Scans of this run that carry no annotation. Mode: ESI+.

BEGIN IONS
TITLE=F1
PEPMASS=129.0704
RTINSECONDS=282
129.0686 100
98.5889 8
83.9280 4
END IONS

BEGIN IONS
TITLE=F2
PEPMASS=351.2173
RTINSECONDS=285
263.1593 100
349.1942 89
263.1310 72
251.1655 57
171.0518 56
265.1425 46
305.2152 46
165.0875 45
313.1499 42
109.0239 40
END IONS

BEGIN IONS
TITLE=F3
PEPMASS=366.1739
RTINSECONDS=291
225.0652 100
221.1115 98
95.0815 96
147.0856 74
335.0732 74
101.0563 70
274.1394 70
189.1319 68
113.0618 66
247.0060 66
END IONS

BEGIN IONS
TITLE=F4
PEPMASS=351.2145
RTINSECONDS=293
351.2163 100
349.1914 35
205.0884 22
251.1358 22
237.1131 20
334.1557 17
207.1001 17
249.1880 15
265.1714 15
333.1935 15
END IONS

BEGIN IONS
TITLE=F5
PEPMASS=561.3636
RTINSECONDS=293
561.3589 100
470.7880 10
559.3498 10
366.1760 9
95.0781 9
399.2283 8
552.2151 8
558.4131 8
474.7072 7
99.9885 7
END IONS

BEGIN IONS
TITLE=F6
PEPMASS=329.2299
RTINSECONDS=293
329.2281 100
233.8190 18
293.2134 14
131.0188 12
283.1243 11
316.2509 11
77.0020 10
83.0498 10
232.1570 10
277.9780 10
END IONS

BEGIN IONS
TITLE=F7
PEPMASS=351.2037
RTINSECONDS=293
349.1973 100
264.1693 75
221.1208 68
149.0570 45
207.1425 44
209.0838 42
279.1691 37
291.1942 34
293.2059 34
331.2678 34
END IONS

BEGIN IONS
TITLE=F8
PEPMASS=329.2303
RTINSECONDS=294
329.2279 100
293.2201 21
295.2296 14
295.2036 12
134.0714 12
95.0150 10
239.1060 10
327.2675 10
132.1462 10
296.1393 10
END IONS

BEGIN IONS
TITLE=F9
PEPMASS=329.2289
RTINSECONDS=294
329.2281 100
327.2722 34
293.2146 21
95.0151 18
327.1715 12
111.8630 12
135.0252 10
153.0952 10
169.1189 10
195.0184 10
END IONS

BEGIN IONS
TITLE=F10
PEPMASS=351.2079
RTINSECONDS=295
349.1996 100
263.1247 83
237.1102 64
167.0576 61
209.0829 53
349.2744 53
150.1023 46
298.2169 46
195.0686 44
249.1658 43
END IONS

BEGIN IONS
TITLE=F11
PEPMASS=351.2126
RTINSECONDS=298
351.2102 100
349.1922 35
251.1594 33
151.0766 29
291.1928 21
136.0461 18
313.2888 16
165.0546 16
131.0924 15
125.0135 15
END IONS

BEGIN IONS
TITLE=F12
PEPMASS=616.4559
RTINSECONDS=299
393.9666 100
243.9411 93
287.9521 92
540.0016 88
477.9962 76
331.9547 72
245.9380 67
290.9273 60
269.9372 56
212.9137 50
END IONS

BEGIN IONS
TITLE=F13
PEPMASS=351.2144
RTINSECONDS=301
351.2158 100
223.0916 18
349.1987 17
333.1974 12
263.1613 11
277.1692 9
209.1174 9
223.1184 9
235.1266 8
224.0920 8
END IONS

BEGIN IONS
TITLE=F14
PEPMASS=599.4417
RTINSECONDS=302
117.0902 100
175.1335 79
233.1759 23
597.8246 18
118.0922 15
371.2146 12
176.1317 12
115.0769 12
291.2172 11
359.1711 10
END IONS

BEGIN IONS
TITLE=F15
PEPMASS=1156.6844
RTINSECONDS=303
1156.6804 100
538.3257 28
556.3328 28
212.1673 26
858.5005 22
425.2433 21
601.3629 21
669.4200 20
488.2715 19
945.5163 19
END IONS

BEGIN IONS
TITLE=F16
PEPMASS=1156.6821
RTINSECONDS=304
1156.6807 100
556.3339 35
601.3597 29
425.2339 26
669.4170 24
470.2565 22
214.0818 19
858.4980 18
212.1622 16
538.3413 16
END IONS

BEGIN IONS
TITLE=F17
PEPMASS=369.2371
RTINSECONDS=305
211.0991 100
225.1447 97
367.2125 96
125.0194 71
221.1060 71
170.9962 64
179.1088 59
227.0873 56
263.1559 56
309.1783 55
END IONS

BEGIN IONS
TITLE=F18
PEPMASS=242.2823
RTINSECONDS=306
242.2844 100
127.1090 19
109.0998 12
213.9608 11
233.0326 10
134.9971 9
202.8782 9
156.9901 9
177.1663 9
231.0601 8
END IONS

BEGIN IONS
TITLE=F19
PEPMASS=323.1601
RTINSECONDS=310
323.1620 100
321.2383 37
117.0662 14
321.1515 12
95.0825 12
205.1248 12
321.1281 11
181.0484 10
195.0679 9
289.1747 9
END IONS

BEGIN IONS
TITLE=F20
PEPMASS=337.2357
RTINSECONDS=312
337.2357 100
335.2193 52
319.2232 21
294.1707 15
156.0961 15
263.1690 13
305.1512 13
335.1458 12
123.0299 11
125.0231 11
END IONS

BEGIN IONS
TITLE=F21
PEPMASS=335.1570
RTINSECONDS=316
335.1613 100
333.2029 51
135.0798 15
326.7411 12
207.1002 11
207.1377 11
153.0456 11
115.0757 10
302.2057 9
155.9740 9
END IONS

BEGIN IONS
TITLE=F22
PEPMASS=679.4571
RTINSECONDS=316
679.4587 100
351.2282 11
369.2249 9
86.0971 8
158.0922 7
117.0584 7
490.6717 7
297.1301 6
248.0972 6
325.2017 6
END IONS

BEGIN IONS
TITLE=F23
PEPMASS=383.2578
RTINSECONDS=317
383.2538 100
381.2477 22
381.3292 13
381.1967 10
132.0923 7
123.1167 7
139.0095 6
150.0995 6
223.0910 6
181.0728 6
END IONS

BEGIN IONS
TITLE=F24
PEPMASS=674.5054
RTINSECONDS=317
674.5098 100
291.2164 27
175.1314 21
462.7565 19
175.1094 18
508.3325 17
363.2543 17
381.2422 16
233.1766 16
405.1584 14
END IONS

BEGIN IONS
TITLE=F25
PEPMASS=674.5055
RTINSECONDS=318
674.5123 100
118.0954 19
117.0886 18
345.1475 17
657.4716 17
337.1195 16
136.0773 16
201.0563 16
355.2446 16
391.1889 16
END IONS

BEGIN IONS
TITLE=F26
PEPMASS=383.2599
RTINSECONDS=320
383.2603 100
381.2410 18
221.1503 3
243.0875 3
202.9545 3
167.0642 3
381.1846 3
117.0966 2
178.0964 2
381.1174 2
END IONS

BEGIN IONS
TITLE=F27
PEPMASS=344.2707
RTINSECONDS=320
325.2557 100
95.0159 41
326.2613 29
77.0041 22
287.2018 20
344.2722 14
109.1004 12
135.0479 10
327.2570 8
309.2687 8
END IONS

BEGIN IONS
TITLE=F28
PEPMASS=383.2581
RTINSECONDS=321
383.2610 100
381.2444 26
381.3277 18
184.1131 8
197.0938 8
251.1811 8
111.0820 7
323.1309 7
204.8271 7
361.0247 7
END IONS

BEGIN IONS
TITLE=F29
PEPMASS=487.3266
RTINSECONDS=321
487.3281 100
313.2708 14
445.2867 11
259.1364 10
393.1174 8
121.1040 8
205.0482 8
401.1699 8
251.2075 7
306.2141 7
END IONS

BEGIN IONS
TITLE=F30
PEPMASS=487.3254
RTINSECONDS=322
487.3206 100
313.2744 16
247.0913 9
419.1777 8
468.2570 8
328.0984 7
194.9452 7
126.0608 6
445.2793 6
174.9549 6
END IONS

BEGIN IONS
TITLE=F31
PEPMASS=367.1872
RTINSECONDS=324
367.1850 100
365.1818 22
213.0750 13
207.0975 9
281.1739 9
115.0536 9
147.9938 8
151.0724 8
252.1717 8
295.0865 7
END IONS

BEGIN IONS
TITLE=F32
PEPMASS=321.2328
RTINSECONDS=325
319.2230 100
319.1806 19
281.1719 15
164.1478 14
318.7752 14
141.0667 12
153.0631 12
235.1674 12
138.0668 12
247.0863 12
END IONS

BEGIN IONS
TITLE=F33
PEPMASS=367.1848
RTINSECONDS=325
367.1897 100
365.1838 23
123.0417 10
365.2203 8
179.0723 7
152.0499 7
139.0399 6
253.1048 6
214.9868 6
359.1545 6
END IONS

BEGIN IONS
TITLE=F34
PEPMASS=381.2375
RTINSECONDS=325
381.2388 100
319.1346 25
379.1889 23
99.0399 19
119.0242 16
360.0114 16
177.1253 15
209.0417 13
337.0746 13
321.1653 12
END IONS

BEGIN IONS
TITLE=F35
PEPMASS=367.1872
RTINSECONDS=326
367.1924 100
139.0355 12
365.1706 10
264.0909 7
365.1435 6
281.1684 5
217.2055 5
361.8810 5
335.2270 4
357.2186 4
END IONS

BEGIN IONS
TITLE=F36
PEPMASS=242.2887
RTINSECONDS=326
185.1154 100
224.0837 86
169.1585 83
160.1143 77
186.9547 74
205.0956 74
109.1023 71
99.1176 69
171.1249 69
183.1698 69
END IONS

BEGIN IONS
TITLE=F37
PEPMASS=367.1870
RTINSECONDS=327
367.1900 100
249.1815 8
365.2924 6
365.1351 6
125.0171 6
255.2118 6
183.0576 5
151.1098 5
295.1352 5
101.0594 5
END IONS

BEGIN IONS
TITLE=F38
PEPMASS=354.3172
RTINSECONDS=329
331.3065 100
354.3204 56
313.2888 40
332.3017 30
75.0261 23
349.3184 19
95.0148 15
197.0786 14
314.2988 13
153.1081 12
END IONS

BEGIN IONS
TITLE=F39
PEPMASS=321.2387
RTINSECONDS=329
321.2429 100
319.2247 54
319.2992 15
269.1274 12
105.0771 11
264.2404 9
195.0238 9
207.0775 9
99.0436 9
181.0543 8
END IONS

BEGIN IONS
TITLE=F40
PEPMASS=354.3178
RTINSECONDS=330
331.3029 100
354.3208 58
313.2923 38
332.3083 31
150.0694 18
287.1529 17
147.0770 15
117.0732 15
93.0375 14
314.2948 14
END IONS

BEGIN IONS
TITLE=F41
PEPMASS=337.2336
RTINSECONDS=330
337.2371 100
335.2174 63
335.1602 58
335.3061 28
139.0336 16
205.0443 12
251.1929 11
319.2355 11
320.1177 11
133.0884 11
END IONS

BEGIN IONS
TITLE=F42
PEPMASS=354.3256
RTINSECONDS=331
331.3059 100
332.3114 26
352.2210 25
313.2943 21
95.0161 18
77.0058 17
349.3179 16
131.0893 16
314.3005 15
339.2400 14
END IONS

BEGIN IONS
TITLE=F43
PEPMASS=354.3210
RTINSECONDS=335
331.3037 100
354.3212 89
107.0506 37
313.2875 35
131.0874 27
95.0153 26
332.3055 25
117.0715 16
175.1133 16
77.0039 14
END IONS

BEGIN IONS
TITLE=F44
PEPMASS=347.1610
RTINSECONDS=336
347.1631 100
82.0356 15
275.1989 14
314.2332 14
327.2654 13
127.0411 12
241.1300 12
97.1038 12
81.0317 11
80.9511 11
END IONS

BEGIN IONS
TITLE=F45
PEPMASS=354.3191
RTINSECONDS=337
331.3038 100
131.0892 35
354.3188 33
95.0180 21
332.3091 20
75.0268 19
77.0049 18
103.0568 17
113.0786 17
117.0728 16
END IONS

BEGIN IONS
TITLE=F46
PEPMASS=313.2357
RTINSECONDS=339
313.2321 100
279.2320 17
155.1442 12
137.0605 10
77.0033 10
251.2063 10
295.2277 10
141.1273 9
232.1203 9
278.2140 8
END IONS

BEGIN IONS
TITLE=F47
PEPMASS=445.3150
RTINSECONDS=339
445.3177 100
251.2066 14
443.3896 14
340.1638 12
168.9899 11
195.1270 11
231.0533 11
382.2140 10
328.1576 10
369.1986 10
END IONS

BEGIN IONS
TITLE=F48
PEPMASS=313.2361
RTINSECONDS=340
313.2338 100
113.0576 14
279.2250 13
295.2284 13
141.1279 13
99.0764 11
211.1382 11
135.0776 9
281.2622 8
172.0919 8
END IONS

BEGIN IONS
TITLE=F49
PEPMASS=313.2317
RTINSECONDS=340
313.2344 100
211.1739 16
279.2338 15
197.1517 13
139.0737 12
121.1083 11
119.0847 11
297.2443 10
155.1037 9
131.0819 8
END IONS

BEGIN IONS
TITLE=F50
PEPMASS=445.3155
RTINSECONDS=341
445.3107 100
213.7815 16
443.2032 13
263.0297 11
394.0659 11
163.0986 10
202.1255 10
382.3517 9
325.2680 9
136.9839 9
END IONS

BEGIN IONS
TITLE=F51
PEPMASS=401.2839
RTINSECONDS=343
401.2894 100
399.2469 17
125.0176 8
399.2805 7
399.3219 6
399.1637 5
305.2104 5
219.1403 5
347.2101 4
347.2706 4
END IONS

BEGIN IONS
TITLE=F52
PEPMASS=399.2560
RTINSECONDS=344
379.3171 100
397.3228 91
380.3195 48
239.1074 18
123.0413 17
375.2109 16
143.0155 15
162.9903 14
397.2030 14
314.1940 13
END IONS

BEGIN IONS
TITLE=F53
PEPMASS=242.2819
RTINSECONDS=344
242.2854 100
143.1093 7
95.0826 6
96.0870 5
109.0995 5
85.1029 5
121.0963 4
149.1279 4
149.0925 4
225.0948 3
END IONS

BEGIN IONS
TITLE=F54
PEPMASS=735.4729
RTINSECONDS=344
338.8654 100
89.0583 94
311.1062 82
378.2895 78
206.1432 75
677.3509 75
143.8752 67
223.1332 67
481.2057 67
485.2372 67
END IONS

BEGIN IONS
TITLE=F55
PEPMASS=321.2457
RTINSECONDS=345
319.2222 100
308.2426 13
179.1796 13
148.0989 12
319.1872 11
193.1186 11
210.0559 10
127.1394 9
181.0206 9
121.1031 8
END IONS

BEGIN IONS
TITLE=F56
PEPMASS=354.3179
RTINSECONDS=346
354.3174 100
331.3049 86
332.3066 54
313.2935 34
95.0146 23
117.0722 18
147.0817 17
349.3144 16
165.0941 11
77.0049 10
END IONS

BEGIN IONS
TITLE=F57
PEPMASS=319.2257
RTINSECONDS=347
319.2236 100
203.8642 9
303.2243 7
171.0640 6
154.1725 6
195.1227 6
317.2108 6
95.0887 6
137.1079 6
308.2111 6
END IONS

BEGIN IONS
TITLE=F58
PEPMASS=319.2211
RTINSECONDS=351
319.2258 100
317.2009 9
246.1568 8
296.7182 7
153.0076 6
308.2351 6
141.0707 6
149.0210 5
221.2312 5
165.1255 5
END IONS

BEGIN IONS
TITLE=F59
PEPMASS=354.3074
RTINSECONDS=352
331.3043 100
131.0888 22
117.0769 21
95.0171 18
97.1058 17
89.0407 17
314.3036 12
313.2863 12
349.3116 12
335.2718 11
END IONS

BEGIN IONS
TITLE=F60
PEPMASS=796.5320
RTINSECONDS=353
737.3698 100
570.3650 90
735.3683 81
187.1319 71
212.1419 71
675.3303 71
437.2752 66
297.1735 64
357.2064 64
226.9473 59
END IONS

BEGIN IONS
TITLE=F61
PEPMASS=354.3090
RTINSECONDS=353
331.3025 100
332.3101 40
349.3173 36
313.2952 25
147.0820 20
117.0750 18
131.0872 17
314.2918 14
99.0640 11
95.0162 11
END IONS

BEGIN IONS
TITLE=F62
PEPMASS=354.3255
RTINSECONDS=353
331.3039 100
354.3217 65
95.0154 40
313.2921 39
349.3156 21
332.3008 19
77.0062 14
117.0726 14
107.0526 13
350.3148 13
END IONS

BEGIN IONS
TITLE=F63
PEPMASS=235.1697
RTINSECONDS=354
235.1665 100
179.1022 15
213.1068 10
201.9684 9
125.1341 9
158.0192 8
184.1137 8
212.1101 7
213.0841 7
233.1928 6
END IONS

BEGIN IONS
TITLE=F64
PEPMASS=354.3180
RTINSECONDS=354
331.3024 100
354.3170 77
313.2924 27
332.3044 24
349.3103 14
131.0884 14
350.3177 13
77.0074 12
111.0797 10
135.0849 9
END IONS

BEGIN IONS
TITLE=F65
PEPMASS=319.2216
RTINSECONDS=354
319.2246 100
242.1701 7
193.2005 6
291.1046 6
317.2112 6
165.0850 6
141.0891 5
226.1686 5
307.7335 5
135.1143 4
END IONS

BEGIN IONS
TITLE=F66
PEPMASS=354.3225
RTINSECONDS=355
331.3032 100
354.3216 89
313.2907 45
95.0152 33
75.0244 28
131.0903 28
117.0722 23
332.3104 21
349.3138 17
147.0844 15
END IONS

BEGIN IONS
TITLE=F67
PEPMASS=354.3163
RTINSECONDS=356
331.3036 100
354.3193 56
313.2932 25
332.3047 25
349.3153 16
77.0056 11
295.2848 9
95.0142 8
350.3163 7
113.0248 7
END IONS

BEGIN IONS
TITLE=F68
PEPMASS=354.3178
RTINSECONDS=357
331.3016 100
354.3176 75
332.3070 38
313.2902 30
95.0155 22
117.0737 17
349.3139 14
350.3144 13
333.3015 11
147.0814 9
END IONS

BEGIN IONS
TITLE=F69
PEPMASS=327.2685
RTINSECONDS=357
95.0156 100
327.2730 95
77.0063 49
113.0277 22
155.1487 14
325.2647 14
310.3207 13
194.9480 12
275.2357 12
148.0902 12
END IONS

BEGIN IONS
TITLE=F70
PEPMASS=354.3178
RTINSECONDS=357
331.3012 100
354.3188 66
313.2905 45
332.3096 24
147.0831 23
349.3101 18
117.0717 15
131.0879 10
350.3319 7
95.0157 7
END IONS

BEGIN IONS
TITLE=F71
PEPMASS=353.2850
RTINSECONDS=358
331.3021 100
313.2935 43
349.3165 24
351.2133 17
332.3106 15
131.0878 13
77.0044 13
95.0182 10
117.0729 9
75.0244 8
END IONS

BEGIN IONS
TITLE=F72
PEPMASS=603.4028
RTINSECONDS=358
603.4047 100
341.3016 19
561.3598 18
89.0605 16
107.0705 15
321.2444 14
205.1474 13
337.2413 12
601.4747 12
600.4722 12
END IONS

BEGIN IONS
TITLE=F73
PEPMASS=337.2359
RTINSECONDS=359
337.2333 100
125.0186 32
335.2215 25
249.1836 21
319.2228 19
139.0366 16
251.1605 15
167.0676 12
193.1186 11
123.0418 10
END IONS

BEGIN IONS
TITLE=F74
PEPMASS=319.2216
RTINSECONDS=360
319.2238 100
317.2024 8
212.1035 8
148.1086 7
254.8559 6
256.9316 6
270.2717 6
220.0067 6
255.1348 6
301.2063 5
END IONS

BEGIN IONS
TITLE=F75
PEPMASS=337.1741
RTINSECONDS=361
249.1840 100
125.0188 39
335.2202 37
153.0508 34
235.1281 33
193.1171 27
335.3085 26
179.1034 26
167.0702 24
193.0840 23
END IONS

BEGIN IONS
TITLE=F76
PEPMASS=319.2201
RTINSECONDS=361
319.2242 100
317.2107 8
239.2366 7
133.0878 7
81.0684 5
136.0853 5
195.1195 4
87.0618 4
99.0803 4
165.1678 4
END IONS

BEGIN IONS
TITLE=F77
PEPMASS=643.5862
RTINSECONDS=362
643.5906 100
355.2498 28
171.0126 26
155.0185 22
391.3069 19
559.3128 17
172.0164 15
235.7429 13
133.0861 13
405.2688 13
END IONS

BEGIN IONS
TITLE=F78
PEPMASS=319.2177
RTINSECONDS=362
317.1205 100
317.2074 100
239.2436 87
95.0849 77
129.0908 68
111.1077 58
269.0774 51
281.2657 51
143.0849 49
241.1918 49
END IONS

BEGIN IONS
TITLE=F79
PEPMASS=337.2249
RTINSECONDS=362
249.1831 100
125.0187 91
319.2270 71
137.0568 62
335.3071 44
235.1675 44
335.2195 42
207.1279 41
179.1025 40
153.0520 37
END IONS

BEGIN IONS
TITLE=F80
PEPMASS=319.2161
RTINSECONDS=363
133.0993 100
248.2660 90
186.1905 87
200.0015 80
135.1200 77
122.1088 72
300.2888 72
178.0649 64
183.0842 62
221.1363 62
END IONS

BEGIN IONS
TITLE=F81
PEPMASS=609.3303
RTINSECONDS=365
609.3237 100
523.0627 19
606.3466 17
87.0423 17
606.8790 17
607.3285 17
322.2438 15
227.1000 15
258.1689 14
550.3060 14
END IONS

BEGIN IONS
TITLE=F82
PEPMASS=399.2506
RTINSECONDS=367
399.2546 100
299.1639 63
199.0731 56
379.3120 37
380.3215 37
397.3244 26
101.0962 17
300.1605 12
213.0520 7
397.2354 7
END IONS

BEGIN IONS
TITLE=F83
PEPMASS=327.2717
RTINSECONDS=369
327.2705 100
77.0041 21
95.0146 14
143.0889 8
325.2572 7
149.0600 6
155.0208 6
217.1165 5
98.9831 5
145.1066 5
END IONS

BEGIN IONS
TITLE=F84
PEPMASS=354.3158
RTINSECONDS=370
331.3015 100
354.3170 41
332.3035 34
147.0817 18
349.3130 18
313.2883 18
95.0149 17
93.0364 10
113.0246 8
77.0046 8
END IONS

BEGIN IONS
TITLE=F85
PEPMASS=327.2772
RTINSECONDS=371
95.0159 100
309.2589 30
77.0058 27
187.1693 27
89.0276 21
97.1022 21
107.0451 20
267.2366 19
202.0783 19
125.0806 18
END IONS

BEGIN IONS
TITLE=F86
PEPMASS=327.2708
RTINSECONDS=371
327.2690 100
77.0053 50
95.0149 37
113.0252 16
171.0131 14
143.0544 13
155.0289 13
123.0796 11
251.2739 10
325.2710 10
END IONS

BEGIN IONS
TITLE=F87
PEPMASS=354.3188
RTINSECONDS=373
331.3019 100
354.3207 74
313.2929 34
117.0728 33
332.3095 33
349.3120 22
95.0163 19
131.0868 15
314.2955 10
147.0862 9
END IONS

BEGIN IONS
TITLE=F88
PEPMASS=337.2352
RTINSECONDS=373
337.2313 100
179.0687 28
335.2184 27
335.3038 23
137.0573 22
249.1758 22
125.0221 15
151.0767 13
179.0993 12
223.1337 10
END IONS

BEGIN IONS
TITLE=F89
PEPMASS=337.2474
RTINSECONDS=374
335.2182 100
167.0701 49
125.0207 41
165.0530 39
319.2238 39
193.0840 36
179.0715 34
135.1179 29
249.1904 27
207.1127 26
END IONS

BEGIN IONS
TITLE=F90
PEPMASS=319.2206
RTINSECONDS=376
319.2245 100
263.2463 5
180.0995 5
167.1185 4
135.1200 4
85.0635 4
255.2283 4
317.2082 4
121.1016 4
165.0541 4
END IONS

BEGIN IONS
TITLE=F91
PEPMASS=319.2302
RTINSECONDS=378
257.8940 100
317.2161 97
123.0930 94
287.2065 86
317.2407 80
99.0778 71
217.1076 71
81.0695 57
123.1207 57
223.0982 57
END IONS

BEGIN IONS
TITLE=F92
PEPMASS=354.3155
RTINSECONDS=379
331.3022 100
354.3182 57
313.2910 22
332.3060 22
349.3142 18
117.0725 11
93.0367 10
147.0836 10
333.3022 7
131.0869 6
END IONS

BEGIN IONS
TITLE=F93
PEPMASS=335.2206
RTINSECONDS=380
335.2228 100
249.1807 46
153.0507 29
125.0205 26
333.2932 18
165.0503 16
199.9162 15
296.6902 15
82.0383 13
167.0630 13
END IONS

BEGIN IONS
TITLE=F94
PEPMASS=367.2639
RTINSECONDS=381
367.2639 100
365.2548 12
349.2878 9
193.1316 9
294.7632 9
115.0588 9
137.1350 8
128.0616 8
195.8392 8
359.2834 7
END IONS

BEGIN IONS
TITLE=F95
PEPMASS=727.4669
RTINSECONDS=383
727.4622 100
725.3877 42
383.2690 32
417.2531 21
240.1579 18
167.0291 17
367.2641 17
87.0459 16
353.2220 16
474.3130 15
END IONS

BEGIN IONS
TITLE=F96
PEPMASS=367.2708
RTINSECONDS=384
367.2658 100
365.2525 17
211.0130 11
83.0470 10
365.1342 10
188.9905 8
152.0762 7
175.0937 7
300.0658 7
318.0858 6
END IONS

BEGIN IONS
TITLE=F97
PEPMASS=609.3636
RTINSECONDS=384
609.3553 100
133.0872 17
549.2987 10
191.1240 9
202.1128 8
392.7239 7
427.2775 7
607.3429 7
280.1676 7
523.2444 7
END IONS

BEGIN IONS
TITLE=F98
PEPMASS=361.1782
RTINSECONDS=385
361.1768 100
133.0309 23
327.2697 18
77.0050 9
341.2477 9
252.2448 8
323.2514 7
359.2209 7
132.0993 7
110.1097 6
END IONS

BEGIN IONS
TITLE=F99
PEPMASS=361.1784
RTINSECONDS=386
361.1783 100
341.2485 27
327.2770 24
133.0306 19
95.0168 9
251.2497 8
342.2560 8
301.2321 7
145.0319 6
147.0445 6
END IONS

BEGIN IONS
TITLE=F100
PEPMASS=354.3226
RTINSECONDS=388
331.3023 100
354.3182 59
332.3077 29
131.0883 23
313.2893 22
95.0161 22
349.3125 18
117.0738 14
77.0052 13
147.0834 9
END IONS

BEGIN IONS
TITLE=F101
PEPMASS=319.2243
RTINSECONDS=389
319.2240 100
192.9798 2
151.1118 1
304.2621 1
259.0372 1
301.2272 1
299.2296 1
300.2648 1
185.0388 1
299.2056 1
END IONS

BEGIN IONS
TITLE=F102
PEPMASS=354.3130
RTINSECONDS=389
331.3031 100
313.2908 36
117.0729 32
131.0895 29
332.3074 28
349.3116 27
95.0158 17
77.0046 14
147.0840 14
333.3116 13
END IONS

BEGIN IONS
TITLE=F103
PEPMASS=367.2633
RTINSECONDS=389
367.2644 100
152.0807 8
326.2230 8
359.2872 7
350.2983 7
287.3243 6
280.1141 6
365.2670 6
201.0535 5
227.1354 5
END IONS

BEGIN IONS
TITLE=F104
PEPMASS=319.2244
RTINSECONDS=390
319.2239 100
284.1914 1
95.0454 1
83.0502 1
303.2293 1
95.0166 1
229.2138 1
150.0488 1
192.1458 1
270.1510 1
END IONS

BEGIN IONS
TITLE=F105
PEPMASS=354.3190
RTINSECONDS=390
331.3025 100
354.3187 64
332.3083 22
349.3139 22
313.2956 21
131.0889 18
135.0827 17
95.0154 14
147.0859 13
333.3039 12
END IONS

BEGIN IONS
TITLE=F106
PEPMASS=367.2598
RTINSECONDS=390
367.2650 100
93.0709 5
96.0171 5
249.2203 5
301.1329 5
360.2017 5
227.1320 5
215.0786 5
349.2523 5
279.1473 5
END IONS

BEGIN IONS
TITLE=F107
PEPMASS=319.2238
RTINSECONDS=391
319.2255 100
317.2029 4
155.1441 2
81.0715 2
193.1188 2
302.2571 2
278.1438 2
272.7523 2
317.2702 1
173.1323 1
END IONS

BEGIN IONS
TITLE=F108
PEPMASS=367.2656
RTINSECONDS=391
367.2622 100
207.0598 5
337.3546 5
291.2297 5
235.1403 5
135.1167 5
199.1715 4
322.9990 4
214.0036 4
152.0857 4
END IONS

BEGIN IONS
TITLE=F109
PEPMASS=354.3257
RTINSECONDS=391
331.3016 100
313.2918 31
95.0161 30
332.3031 23
349.3112 23
131.0889 20
147.0841 18
135.0835 15
314.2931 12
75.0264 12
END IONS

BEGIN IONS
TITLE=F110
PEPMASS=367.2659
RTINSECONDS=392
367.2640 100
365.2342 5
281.1005 4
305.1852 4
218.9715 4
347.2093 3
365.1786 3
147.0499 3
169.1978 3
311.3577 3
END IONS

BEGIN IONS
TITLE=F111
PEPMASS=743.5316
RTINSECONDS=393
399.2530 100
367.2643 63
368.2639 46
741.4091 29
400.2588 25
369.2780 22
740.4280 19
401.2409 17
397.2465 17
681.4016 16
END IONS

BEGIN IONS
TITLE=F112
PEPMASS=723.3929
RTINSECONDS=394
723.3895 100
367.2692 34
663.3642 25
399.2539 14
244.1523 12
721.4493 12
719.5104 12
719.4655 11
133.0832 11
349.6935 10
END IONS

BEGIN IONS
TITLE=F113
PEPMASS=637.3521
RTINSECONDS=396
637.3533 100
171.0179 29
577.3312 28
307.2178 27
323.2176 23
337.2451 22
367.2672 20
153.0014 19
517.3097 18
139.0387 17
END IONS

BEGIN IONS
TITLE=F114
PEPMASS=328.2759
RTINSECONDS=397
95.0151 100
328.2736 63
77.0053 47
113.0267 20
307.2189 19
171.0150 13
78.0069 10
310.2652 8
81.0690 8
187.1178 8
END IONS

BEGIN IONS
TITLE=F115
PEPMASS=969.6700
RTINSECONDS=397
969.6700 100
967.4985 41
522.2781 9
481.3584 8
229.0154 8
965.7382 8
966.4813 7
940.4607 7
137.0548 7
862.5373 7
END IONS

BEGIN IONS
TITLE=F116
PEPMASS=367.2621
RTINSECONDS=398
367.2622 100
365.2373 4
148.1281 3
295.2225 3
263.2021 3
95.0122 3
337.2614 3
347.1735 2
105.0738 2
183.0087 2
END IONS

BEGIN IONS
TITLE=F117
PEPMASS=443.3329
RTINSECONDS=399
443.3367 100
323.2707 12
218.1379 11
99.0802 10
399.9073 9
177.1114 9
294.1256 8
139.0753 7
149.0802 7
253.1144 7
END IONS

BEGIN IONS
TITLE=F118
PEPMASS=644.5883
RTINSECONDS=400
171.0139 100
391.3042 44
153.0025 41
644.5947 38
173.0110 24
137.0088 17
407.3053 15
155.0177 13
392.3075 11
225.0411 8
END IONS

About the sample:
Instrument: maXis
Study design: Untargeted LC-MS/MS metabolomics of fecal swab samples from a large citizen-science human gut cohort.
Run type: blank
Study: AmericanGut3K dataset
Tags: Fecal
MassIVE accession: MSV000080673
